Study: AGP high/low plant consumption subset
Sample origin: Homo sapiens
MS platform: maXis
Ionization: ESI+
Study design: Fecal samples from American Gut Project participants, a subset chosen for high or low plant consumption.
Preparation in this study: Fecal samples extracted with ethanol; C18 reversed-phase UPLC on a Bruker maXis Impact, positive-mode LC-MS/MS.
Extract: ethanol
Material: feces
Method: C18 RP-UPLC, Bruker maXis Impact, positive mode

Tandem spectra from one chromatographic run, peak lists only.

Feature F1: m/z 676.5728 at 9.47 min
# STRONG (>20%)
227.1991, 283.2626, 255.2322, 284.2632
# MEDIUM (5-20%)
199.1696, 311.2922, 676.5811, 228.2023, 421.3149, 256.2380, 481.3558
# WEAK (<5%)
453.3098, 672.4764

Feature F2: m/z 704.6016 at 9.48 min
# STRONG (>20%)
227.1999, 704.6000, 309.2790
# MEDIUM (5-20%)
283.2635, 702.5983, 228.2066, 425.2879, 310.2803, 701.5350, 255.2354
# WEAK (<5%)
507.0021

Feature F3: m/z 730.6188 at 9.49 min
# STRONG (>20%)
730.6147, 726.5602, 227.2011, 727.5606, 728.5564, 309.2718
# MEDIUM (5-20%)
310.2776, 479.0131, 312.2897, 723.2833, 726.4972, 228.2022, 710.5663, 631.3861, 354.3361, 684.6976, 393.2123, 557.3295, 520.4619, 478.9500, 590.5002, 727.7222

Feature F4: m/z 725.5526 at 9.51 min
# STRONG (>20%)
725.5529, 722.5972
# MEDIUM (5-20%)
721.5923, 227.2061, 309.2789, 311.2930, 312.2963
# WEAK (<5%)
723.5780, 283.2765, 108.0826, 228.2086, 702.3937, 723.4433, 163.0781, 256.2299, 270.2317, 723.6663, 123.1138, 706.7173, 723.6240, 332.1080, 720.2432

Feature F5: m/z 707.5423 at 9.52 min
# STRONG (>20%)
707.5399
# MEDIUM (5-20%)
704.6011, 704.4905, 227.1996, 703.4946
# WEAK (<5%)
705.5960, 434.2918, 228.2039, 312.2428, 705.5269, 310.2808, 246.1726, 283.2481, 147.0675, 607.5441, 173.0222, 704.4289, 226.2395, 258.1503, 462.2795, 341.3152, 425.2564

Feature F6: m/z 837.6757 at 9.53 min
# STRONG (>20%)
837.6762
# WEAK (<5%)
311.2884, 312.2999, 553.4000, 541.3636, 283.2638, 255.2299, 826.4512, 835.6423, 833.6998, 834.5974, 227.1962, 272.1901, 629.4147, 679.4725, 773.5800, 835.5673, 418.2838, 824.1955, 183.0918, 542.3720, 311.2384

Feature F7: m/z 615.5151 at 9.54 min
# STRONG (>20%)
227.2004, 283.2623, 255.2325, 228.2035
# MEDIUM (5-20%)
256.2359, 284.2647, 285.2710
# WEAK (<5%)
283.1248

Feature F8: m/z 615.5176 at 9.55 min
# STRONG (>20%)
227.2010, 283.2624, 255.2322
# MEDIUM (5-20%)
284.2643, 256.2373, 228.2012
# WEAK (<5%)
199.1689

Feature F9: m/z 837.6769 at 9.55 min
# STRONG (>20%)
837.6788
# MEDIUM (5-20%)
312.3006
# WEAK (<5%)
311.2879, 835.5798, 284.2664, 255.2311, 256.2433, 835.8662, 244.1687, 542.5545, 99.0780, 833.7519, 598.5964, 835.6367, 283.3057, 283.2605, 481.2424, 545.3300, 489.3712, 227.2006, 228.1981, 797.1945

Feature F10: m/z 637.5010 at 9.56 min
# STRONG (>20%)
637.5019
# MEDIUM (5-20%)
227.2007
# WEAK (<5%)
311.2962, 309.2825, 89.0620, 381.7609, 635.3784, 221.1495, 229.1619, 317.2389, 437.3214, 151.1488, 634.6165, 314.2714, 432.3247, 312.2986, 482.2839, 294.2747, 629.9394, 634.5660, 499.0975, 618.6491

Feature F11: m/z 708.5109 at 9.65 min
# STRONG (>20%)
495.2635, 663.4538, 664.4587, 439.2033, 327.0775, 496.2634, 251.0445, 383.1390, 607.3946, 551.3321
# MEDIUM (5-20%)
440.2026, 552.3218, 328.0847, 147.1157, 665.4680, 441.2169, 498.2776, 479.7201
# WEAK (<5%)
210.1293, 384.1416

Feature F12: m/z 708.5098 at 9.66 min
# STRONG (>20%)
663.4559, 664.4539, 495.2640, 327.0786, 439.2031
# MEDIUM (5-20%)
607.3900, 496.2717, 328.0857, 551.3227, 383.1433, 607.3434, 552.3318, 665.4522, 251.0413, 283.2721, 440.2067, 608.3925
# WEAK (<5%)
441.2102, 130.0664

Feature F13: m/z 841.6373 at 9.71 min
# STRONG (>20%)
841.6386
# WEAK (<5%)
837.6848, 255.2338, 838.6895, 283.2619, 227.1987, 311.2957, 256.2354, 228.2045, 312.2973

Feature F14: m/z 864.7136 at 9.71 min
# STRONG (>20%)
864.7162
# MEDIUM (5-20%)
311.2945, 255.2331, 283.2645, 227.1985
# WEAK (<5%)
159.1414, 444.2129, 682.5870, 433.2592, 283.2009, 299.2578, 431.1835, 862.6594, 313.3086, 341.1455, 309.2741, 312.2929, 445.2404, 594.2582, 657.4213, 550.6476, 578.7995

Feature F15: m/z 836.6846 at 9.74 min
# STRONG (>20%)
311.2957, 227.1980, 836.6846, 255.2293, 283.2622, 312.2973, 256.2337
# MEDIUM (5-20%)
284.2707, 228.2040, 229.2053, 179.1786
# WEAK (<5%)
125.1229

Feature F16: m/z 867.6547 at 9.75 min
# STRONG (>20%)
867.6539, 864.7133
# MEDIUM (5-20%)
865.7170, 593.2709
# WEAK (<5%)
311.2955, 255.2286, 592.2709, 460.2239, 533.2512, 227.1976, 256.2365, 594.2788, 863.6926, 445.1980, 283.2685, 459.2263, 446.2138, 284.2633, 418.2074

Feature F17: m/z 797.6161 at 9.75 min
# STRONG (>20%)
797.6139, 794.6600
# MEDIUM (5-20%)
793.6533, 795.6622
# WEAK (<5%)
793.5967, 255.2317, 256.2360, 282.7849, 517.1655

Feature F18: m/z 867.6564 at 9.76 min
# STRONG (>20%)
867.6555
# MEDIUM (5-20%)
593.2729, 864.7124, 865.7268, 594.2750
# WEAK (<5%)
461.2486, 533.2642, 592.2687, 459.2203, 534.2551, 227.1999, 863.6990, 460.2299, 359.1663, 487.2235, 489.2723, 865.5553, 505.0155, 532.2043, 843.0744, 171.1142, 864.5809

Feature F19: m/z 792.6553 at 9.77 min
# STRONG (>20%)
311.2952, 283.2649, 255.2312, 792.6619, 227.2004
# MEDIUM (5-20%)
228.2059, 284.2688, 256.2354, 775.6403, 312.2920
# WEAK (<5%)
360.3015, 758.3739, 329.8381

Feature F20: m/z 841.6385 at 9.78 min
# STRONG (>20%)
841.6368
# WEAK (<5%)
837.6705, 255.2333, 312.2946, 311.2982, 283.2713, 309.2860, 444.7804, 827.8281, 557.3688, 387.2806, 839.5731, 340.3262, 813.4382, 312.2483, 839.3199, 95.0835, 583.5305, 828.7595, 839.0248, 839.6172, 305.3219

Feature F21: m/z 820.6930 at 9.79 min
# STRONG (>20%)
820.6868
# MEDIUM (5-20%)
311.2941, 255.2339, 283.2621, 227.2001, 309.2766
# WEAK (<5%)
816.7252, 310.2850, 578.4899, 818.6891, 228.2112, 541.3864, 818.5674, 817.7405, 818.6477, 122.1032, 442.3795, 775.6525, 595.4345, 729.8832, 807.2687, 89.0585

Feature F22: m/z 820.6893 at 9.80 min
# STRONG (>20%)
820.6887
# MEDIUM (5-20%)
255.2331, 227.2016, 311.2941
# WEAK (<5%)
818.6722, 228.2069, 309.2772, 256.2370, 283.2667, 312.2982, 817.7238, 541.3735, 243.1804, 291.2669, 818.7413, 344.2889, 89.0585, 96.0894, 763.8436, 322.1982, 809.9609, 193.7995

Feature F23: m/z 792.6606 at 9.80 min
# STRONG (>20%)
792.6600, 311.2939, 227.2009, 255.2318, 283.2611
# MEDIUM (5-20%)
256.2350, 312.2975, 228.2054, 284.2709, 597.4468
# WEAK (<5%)
285.2684, 569.3994, 514.3450

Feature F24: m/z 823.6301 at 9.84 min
# STRONG (>20%)
823.6245, 820.6893
# MEDIUM (5-20%)
821.6951, 311.2951, 227.1941, 255.2349
# WEAK (<5%)
613.3812, 309.2790, 552.9136, 584.5320, 160.1316, 801.5212, 819.3345, 301.2966, 256.2366, 686.7061, 820.7764, 317.2882, 556.8253, 819.5959, 751.5700, 481.2735

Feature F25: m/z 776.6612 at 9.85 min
# STRONG (>20%)
776.6611, 227.2042
# MEDIUM (5-20%)
255.2365, 311.2912, 772.6848
# WEAK (<5%)
312.2908, 155.0855, 774.5435, 85.1001, 283.2516, 228.2068, 773.6434, 253.1910, 283.2831, 256.2442, 284.2651, 256.2176, 768.7944

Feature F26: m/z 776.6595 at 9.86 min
# STRONG (>20%)
776.6658
# MEDIUM (5-20%)
311.2961, 227.2037, 255.2335, 283.2571, 284.2677
# WEAK (<5%)
252.2660, 312.2878, 219.1766, 520.5104, 262.2419, 443.3312, 311.9549, 660.5234, 716.5840, 99.0813, 560.3494, 731.6254, 213.1574, 256.2364, 436.3645, 644.4862

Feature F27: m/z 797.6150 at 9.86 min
# STRONG (>20%)
797.6123
# MEDIUM (5-20%)
793.6479, 794.6503
# WEAK (<5%)
795.4975, 255.2271, 203.1195, 795.6616, 737.6556, 117.0940, 367.1017, 794.5053, 794.8159, 793.7634, 569.3526, 227.2074, 597.4278, 184.0005, 599.3852, 795.6152, 727.4323, 514.3298, 794.4352

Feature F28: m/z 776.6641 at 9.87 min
# STRONG (>20%)
776.6612
# MEDIUM (5-20%)
311.2932, 255.2305, 309.2772, 774.6466, 773.5115, 227.2123
# WEAK (<5%)
284.2635, 228.2033, 178.0696, 310.2821, 353.3202, 629.5352, 681.4753, 691.5351, 703.8773, 488.3685, 394.7034

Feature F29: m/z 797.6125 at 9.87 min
# STRONG (>20%)
797.6156
# MEDIUM (5-20%)
794.6531, 793.6542
# WEAK (<5%)
794.5559, 795.6597, 116.0805, 201.1073, 793.5081, 794.5030, 491.2402, 471.1790, 782.6781, 433.2911, 795.5886, 793.4344, 178.1165, 283.2687, 793.8079, 157.1199, 259.1183, 313.2972, 787.4730

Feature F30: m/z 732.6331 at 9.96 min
# STRONG (>20%)
732.6320
# MEDIUM (5-20%)
227.2003, 255.2336, 283.2618, 311.2958, 309.2736, 256.2334
# WEAK (<5%)
730.5997, 87.0412, 312.2950, 730.4998, 730.6660, 675.4136, 191.1234, 729.4783, 309.0374, 226.2169, 526.4012, 109.0975, 79.0536, 138.9026, 159.1393

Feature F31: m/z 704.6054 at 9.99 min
# STRONG (>20%)
227.2005, 311.2920, 255.2301, 283.2627, 704.5989
# MEDIUM (5-20%)
284.2676, 312.2994, 701.4841, 228.2042
# WEAK (<5%)
425.2761, 256.2342, 97.0994

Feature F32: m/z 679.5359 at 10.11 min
# STRONG (>20%)
538.5198, 539.5182
# MEDIUM (5-20%)
266.2852, 520.5162, 540.5203, 679.5349
# WEAK (<5%)
677.5650

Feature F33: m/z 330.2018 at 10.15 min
# STRONG (>20%)
282.8821, 226.8916, 207.1248, 124.0857, 284.8860, 165.1105, 264.8710, 246.8623, 254.8941
# MEDIUM (5-20%)
198.8937, 208.8843, 215.8983, 208.1270, 190.8722, 201.8861, 207.0988, 148.8871, 161.1104, 147.0606, 231.8831, 276.8284, 121.0672

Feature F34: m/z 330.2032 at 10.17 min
# STRONG (>20%)
284.8826, 282.8835, 226.8945, 264.8728, 208.8805, 266.8771, 116.9730
# MEDIUM (5-20%)
222.8953, 207.1227, 244.8957, 214.8831, 273.1638, 190.8730, 263.8777, 283.8843, 165.1138, 248.8614, 172.8645, 217.8691, 308.8926, 234.8770, 194.8661

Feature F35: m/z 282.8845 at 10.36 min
# STRONG (>20%)
259.8958, 208.8831, 249.9072, 231.8995, 224.8842, 236.8752, 219.8716
# MEDIUM (5-20%)
89.0577, 201.1882, 260.8984, 153.1290, 215.9135, 225.0367, 78.0428, 107.0820, 188.8578, 192.9071, 211.9388, 171.9711, 178.1155, 262.8937, 162.0018

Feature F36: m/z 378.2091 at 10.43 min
# STRONG (>20%)
355.1929, 335.1721, 353.1806, 337.1836
# MEDIUM (5-20%)
356.1960, 336.1659, 227.0483, 333.1510, 349.1439, 313.1425, 338.1819, 354.1796, 339.1904, 113.9766, 343.8890, 343.8502, 191.0389, 331.1506, 151.0195, 189.0070, 318.1743, 215.8400

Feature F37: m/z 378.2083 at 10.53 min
# STRONG (>20%)
355.1943, 356.1940, 335.1715, 337.1798
# MEDIUM (5-20%)
255.0591, 201.0220, 332.1464, 353.1742, 351.1675, 354.1855, 142.9814, 255.2444, 328.8644, 174.9910, 140.9990, 253.1020, 225.0517, 284.1390, 205.0136, 207.0123, 131.9944, 329.8369

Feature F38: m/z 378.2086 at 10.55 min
# STRONG (>20%)
355.1913, 335.1682, 183.0087, 337.1843, 356.2051, 164.9974, 353.1740
# MEDIUM (5-20%)
334.1594, 165.0367, 334.8271, 184.9944, 153.0002, 333.1439, 300.8515, 269.0782, 326.8038, 331.1284, 309.1361, 352.8411, 255.0974, 247.9005, 347.1381

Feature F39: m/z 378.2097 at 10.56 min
# STRONG (>20%)
355.1935, 335.1689, 356.1989
# MEDIUM (5-20%)
333.1618, 213.0320, 336.1660, 163.0217, 353.1798, 195.0118, 156.9950, 138.9814, 227.8949, 279.0783, 310.3513, 334.1419, 200.0277, 189.0117, 351.1565, 349.2701, 159.9809, 207.0378, 331.1244

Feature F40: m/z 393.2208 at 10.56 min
# STRONG (>20%)
347.1882, 348.1933, 365.1978
# MEDIUM (5-20%)
371.2108, 269.0822, 329.1837, 285.1107, 307.1385, 183.8967, 366.2053, 269.1164, 390.1928, 155.0132, 149.0222, 165.0352, 278.8244, 291.1247, 128.9592, 231.0767, 89.0606, 215.9890, 309.1184

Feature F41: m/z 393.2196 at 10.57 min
# STRONG (>20%)
347.1866, 365.1973, 329.1827, 149.0218, 325.1435, 327.1710
# MEDIUM (5-20%)
165.0405, 131.9836, 227.0311, 160.9871, 348.1947, 328.1572, 222.8287, 344.3191, 347.3171, 216.8956, 256.0709, 271.0966, 179.0142, 235.0607, 152.1201, 271.8623

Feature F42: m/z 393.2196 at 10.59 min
# STRONG (>20%)
347.1885, 365.1983, 329.1759
# MEDIUM (5-20%)
325.1452, 149.0185, 348.1941, 348.8797, 367.2033, 370.2032, 353.1774, 336.1725, 159.9673, 227.1974, 330.1807, 311.3338, 366.1994, 256.0781, 311.1659, 380.8028, 391.1949, 120.9726, 327.1556

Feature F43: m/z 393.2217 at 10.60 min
# STRONG (>20%)
347.1877, 365.2009, 149.0244, 327.1605, 329.1737, 348.1898, 345.1901, 328.1644
# MEDIUM (5-20%)
367.8028, 320.8386, 134.9879, 227.1997, 372.2048, 370.3022, 147.9976, 151.0236, 309.1511, 356.3091, 144.9930, 150.0719, 370.2072, 391.3341

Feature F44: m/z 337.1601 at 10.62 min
# STRONG (>20%)
335.1658, 309.1395, 291.1192, 331.1324, 164.9981, 157.0383, 140.9911, 179.0480, 113.9768, 314.1415, 177.0406, 312.8489, 314.8553, 139.9842, 186.9890
# MEDIUM (5-20%)
201.0224, 331.8675, 159.1184, 152.9941, 224.1226, 269.0941, 138.9922

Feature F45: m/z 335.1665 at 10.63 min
# STRONG (>20%)
335.1660, 253.8790, 282.8781, 309.1365, 314.1401, 227.1996, 151.0182, 215.9064
# MEDIUM (5-20%)
291.1292, 309.8728, 333.1502, 281.8752, 139.0264, 330.8231, 292.8879, 150.0918, 293.8849, 154.1060, 332.1615, 294.2436, 277.2975, 300.0837

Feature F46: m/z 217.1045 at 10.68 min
# STRONG (>20%)
217.1047
# MEDIUM (5-20%)
176.9840, 151.9398, 153.9491, 132.9937, 146.9557, 173.0800, 131.9753, 193.9794, 128.9603, 140.9871, 147.9688, 116.9091, 117.9678, 166.9982, 171.0307
# WEAK (<5%)
183.8739

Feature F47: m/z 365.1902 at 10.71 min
# STRONG (>20%)
319.1548, 338.1730, 337.1664, 279.1026, 305.8654, 301.1381, 303.1595, 169.0342, 339.2030, 235.0674, 214.0271
# MEDIUM (5-20%)
316.8714, 321.8838, 163.0208, 179.0495, 256.3233, 326.8413, 291.8698, 82.0247, 159.9664, 175.0196, 229.0566

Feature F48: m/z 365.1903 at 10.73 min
# STRONG (>20%)
319.1558, 299.1391, 337.1671, 339.2189, 151.0222
# MEDIUM (5-20%)
297.1104, 337.1429, 220.8856, 83.0298, 315.8733, 199.0192, 267.0369, 275.1493, 305.8977, 159.0118, 255.9201, 301.1480, 332.3479, 317.1631, 338.1765, 179.0515, 303.9233

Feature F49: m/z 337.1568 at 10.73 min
# STRONG (>20%)
335.1666, 314.1443, 309.1342, 291.1225, 267.0935, 332.1574
# MEDIUM (5-20%)
292.1256, 186.9998, 171.1387, 205.0724, 134.9886, 269.0852, 226.8897, 276.8754, 312.8938, 299.9607, 179.0524, 332.8568, 140.9958, 179.0128, 178.0490, 255.0728

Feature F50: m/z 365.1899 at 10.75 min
# STRONG (>20%)
319.1539, 337.1660, 301.1453, 179.0493, 299.1367, 281.8714, 357.2475, 297.1168, 342.1708, 363.2605, 320.1621
# MEDIUM (5-20%)
139.9948, 341.0292, 90.9481, 97.1016, 323.8772, 292.8073, 298.0843, 226.8990, 340.8200, 199.8741, 243.1045

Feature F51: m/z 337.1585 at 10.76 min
# STRONG (>20%)
335.1679, 291.1245, 309.1364, 314.1392
# MEDIUM (5-20%)
273.1120, 303.3781, 141.0022, 269.8510, 310.1390, 296.0759, 255.1020, 267.8804, 113.1333, 126.9858, 314.8932, 293.8939, 332.8658, 227.0388, 181.0352, 129.9979, 322.3197, 301.1614

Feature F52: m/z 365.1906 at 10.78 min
# STRONG (>20%)
319.1571, 337.1685, 301.1550, 209.1458, 152.9681, 226.8890, 291.7968, 262.9192, 341.1806, 330.0310, 303.9744, 336.8637, 363.2581, 219.8728, 320.1585
# MEDIUM (5-20%)
254.9893, 169.0390, 133.0987, 95.0855, 153.0384, 171.0100, 283.1375

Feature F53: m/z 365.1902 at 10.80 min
# STRONG (>20%)
319.1569, 337.1678, 342.1701, 335.1810, 278.8957
# MEDIUM (5-20%)
301.1406, 336.8047, 281.8486, 339.2269, 132.9826, 299.1260, 215.0515, 320.1547, 363.2435, 149.0057, 251.9054, 311.9312, 329.3472, 185.0043, 347.7764, 299.1460, 323.2251

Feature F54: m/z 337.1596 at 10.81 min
# STRONG (>20%)
335.1685, 309.1347, 314.1449, 291.1229, 332.8670
# MEDIUM (5-20%)
333.1660, 215.0371, 332.1552, 201.0171, 141.0012, 315.1419, 234.0418, 237.0497, 249.0764, 134.9834, 331.2084, 294.9191, 141.9769, 152.9946, 155.0183, 288.9654, 305.8657

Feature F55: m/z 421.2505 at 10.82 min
# STRONG (>20%)
375.2196, 355.1914, 356.1962, 353.1810, 376.2237, 331.2133, 335.1743
# MEDIUM (5-20%)
357.2158, 227.1989, 165.0350, 269.0844, 378.2085, 313.2082, 399.8500, 337.1784, 205.0699, 394.4563, 138.9834, 394.2356, 371.2899, 332.1560, 334.9093

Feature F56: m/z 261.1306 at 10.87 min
# STRONG (>20%)
261.1298
# MEDIUM (5-20%)
254.8763, 180.8894, 209.0675, 214.9450, 231.0674, 196.9117, 214.8637, 224.9756, 116.9625, 233.0625, 237.9057, 143.9944, 144.8887, 205.8394, 176.8566, 189.8423
# WEAK (<5%)
231.8395

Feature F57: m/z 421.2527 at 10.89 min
# STRONG (>20%)
375.2177, 355.1907, 357.1968
# MEDIUM (5-20%)
376.2260, 329.8262, 335.1642, 372.9412, 332.8227, 395.2392, 205.0813, 356.1997, 155.0140, 298.1041, 351.9423, 165.0346, 246.8201, 283.8888, 197.0049, 406.7643, 83.0859, 419.0518, 207.0316

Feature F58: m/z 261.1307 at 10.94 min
# STRONG (>20%)
261.1302
# MEDIUM (5-20%)
257.9084, 237.0168, 220.9165, 199.9364, 161.0561, 180.8877, 172.9350, 244.1734, 152.9006, 166.9756, 237.9538, 238.8947, 214.9396, 113.0575, 86.9541, 145.9693, 162.9864
# WEAK (<5%)
182.9057

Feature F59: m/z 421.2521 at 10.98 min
# STRONG (>20%)
375.2186, 357.2053, 355.1951, 353.1812, 393.2313, 331.2144, 337.1836, 146.9807, 358.2159, 246.8086
# MEDIUM (5-20%)
283.1043, 373.2440, 365.8217, 141.0028, 155.0111, 378.9135, 181.0692, 327.1683, 410.7912, 309.1496, 374.2328, 138.9836

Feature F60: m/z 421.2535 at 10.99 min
# STRONG (>20%)
375.2220, 355.1892, 353.1724, 357.2119, 335.1590, 349.2415, 179.0524, 398.2391, 255.0716
# MEDIUM (5-20%)
142.9806, 277.1129, 215.0494, 244.0373, 282.8768, 296.1053, 185.9272, 360.9564, 138.0136, 308.8218, 353.8054, 376.2131, 377.2225

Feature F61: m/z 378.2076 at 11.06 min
# STRONG (>20%)
355.1920, 356.1960, 335.1657, 337.1821
# MEDIUM (5-20%)
353.1982, 138.9825, 351.1682, 333.1484, 180.9980, 167.0181, 331.1365, 336.1679, 199.0036, 332.8684, 173.9931, 160.9962, 357.1988, 268.8340, 334.8357, 227.1975, 261.0800, 311.1178

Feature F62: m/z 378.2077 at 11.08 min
# STRONG (>20%)
355.1930, 335.1671, 356.1918, 353.1743
# MEDIUM (5-20%)
336.1741, 337.1836, 314.1406, 275.0735, 138.9844, 333.1687, 213.0414, 297.1235, 189.0385, 144.9959, 333.1454, 165.0011, 151.0232, 332.8671, 186.9379, 310.1151, 177.0116, 338.1829

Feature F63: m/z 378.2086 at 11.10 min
# STRONG (>20%)
355.1898, 335.1660, 356.2002
# MEDIUM (5-20%)
336.1732, 334.1608, 333.1527, 353.1923, 141.0034, 314.8543, 204.9410, 339.1906, 337.1806, 134.9874, 189.0357, 353.1668, 355.0653, 354.1927, 155.9893, 316.2232, 81.0692, 130.9789, 148.0007
